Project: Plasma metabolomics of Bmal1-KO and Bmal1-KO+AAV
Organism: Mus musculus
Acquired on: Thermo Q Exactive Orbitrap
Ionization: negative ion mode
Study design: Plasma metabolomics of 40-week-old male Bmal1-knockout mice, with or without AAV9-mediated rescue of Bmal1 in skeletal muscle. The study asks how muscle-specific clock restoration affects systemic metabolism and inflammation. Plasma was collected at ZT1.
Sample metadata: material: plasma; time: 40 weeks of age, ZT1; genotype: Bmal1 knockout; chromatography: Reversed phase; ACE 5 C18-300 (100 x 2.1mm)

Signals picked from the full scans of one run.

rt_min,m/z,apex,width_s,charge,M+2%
0.74,722.568,1.6e5,2,-,-
0.74,736.460,1.5e5,3,-,-
0.74,612.507,1.4e5,1,-,-
0.74,540.616,1.2e5,1,-,-
0.74,602.568,6.6e5,2,-,-
0.74,310.777,6.1e5,2,-,-
0.74,484.653,5.4e5,2,-,-
0.74,476.711,5.1e5,2,-,-
0.74,600.570,4.5e5,2,-,-
0.74,540.660,3.9e5,3,-,-
0.74,544.609,3.9e5,2,-,-
0.74,414.714,3.9e5,3,-,-
0.74,172.022,3.7e5,2,-,-
0.74,356.756,3.7e5,2,-,-
0.74,426.694,3.7e5,2,-,-
0.74,368.736,3.4e5,2,-,-
0.74,496.679,3.4e5,2,-,-
0.74,312.775,3.4e5,2,-,-
0.74,428.692,3.4e5,2,-,-
0.74,614.595,3.2e5,2,-,-
0.74,534.669,3.0e5,2,-,-
0.74,622.625,2.7e5,1,-,-
0.74,656.578,2.6e5,2,-,-
0.74,846.428,2.1e5,2,-,-
0.74,438.720,2.0e5,2,-,-
0.74,616.548,1.9e5,2,-,-
0.74,544.698,1.9e5,1,-,-
0.74,498.676,1.7e5,1,-,-
0.74,846.340,1.7e5,2,-,-
0.74,832.366,1.5e5,2,-,-
0.74,730.509,1.4e5,1,-,-
0.75,360.793,6.4e5,3,-,-
0.75,536.666,6.1e5,3,-,-
0.75,538.663,5.4e5,3,-,-
0.75,238.842,5.4e5,2,-,-
0.75,418.752,5.0e5,3,-,-
0.75,364.788,4.9e5,3,-,-
0.75,612.598,4.7e5,2,-,-
0.75,246.873,4.6e5,1,-,-
0.75,548.692,3.9e5,1,-,-
0.75,482.702,3.6e5,3,-,-
0.75,436.723,2.9e5,2,-,-
0.75,552.640,2.6e5,2,-,-
0.75,161.994,2.6e5,2,-,-
0.75,592.628,2.4e5,2,-,-
0.75,378.765,2.4e5,2,-,-
0.75,670.556,2.1e5,2,-,-
0.75,504.710,2.1e5,1,-,-
0.75,492.685,1.9e5,1,-,-
0.75,598.708,1.9e5,1,-,-
0.75,562.669,1.8e5,1,-,-
0.75,680.584,1.8e5,1,-,-
0.75,434.726,1.8e5,1,-,-
0.75,844.429,1.7e5,2,-,-
0.75,556.724,1.4e5,1,-,-
0.75,556.635,1.4e5,2,-,-
0.75,420.749,8.1e5,3,-,-
0.75,422.746,5.2e5,3,-,-
0.75,306.829,5.1e5,3,-,-
0.75,128.959,4.0e5,1,-,-
0.75,120.928,3.9e5,3,-,-
0.75,364.877,3.7e5,1,-,-
0.75,314.861,3.2e5,1,-,-
0.75,482.792,3.0e5,1,-,-
0.75,498.767,2.5e5,1,-,-
0.75,662.612,2.2e5,1,-,-
0.75,648.635,2.2e5,1,-,-
0.75,422.836,2.2e5,1,-,-
0.75,318.809,2.2e5,1,-,-
0.75,480.794,2.2e5,1,-,-
0.75,320.806,1.7e5,1,-,-
0.75,564.667,1.7e5,1,-,-
0.75,376.767,1.5e5,1,-,-
0.75,506.708,1.5e5,1,-,-
0.75,854.458,1.4e5,2,-,-
0.75,176.889,2.0e5,2,-,-
0.76,85.029,8.1e5,1,-,-
0.76,104.035,7.6e5,2,-,-
0.76,125.024,6.6e5,1,-,-
0.76,213.049,5.6e5,1,-,-
0.76,176.009,2.8e5,1,-,-
0.76,181.071,2.4e5,1,-,-
0.76,168.078,1.6e5,1,-,-
0.76,334.125,7.5e5,1,-,-
0.76,828.367,5.7e5,3,-,-
0.76,514.612,4.0e5,1,-,-
0.76,284.099,3.6e5,1,-,-
0.76,173.104,3.1e5,2,-,-
0.76,752.437,2.5e5,1,-,-
0.76,125.006,2.2e5,2,-,-
0.76,698.473,2.1e5,2,-,-
0.76,140.872,2.0e5,2,-,-
0.76,549.685,1.9e5,1,-,-
0.76,665.499,1.9e5,1,-,-
0.76,538.574,1.6e5,3,-,-
0.76,810.394,8.3e5,3,-,-
0.76,812.392,8.3e5,1,-,-
0.76,808.400,6.9e5,1,-,-
0.76,636.519,6.7e5,1,-,-
0.76,214.020,6.3e5,4,-,-
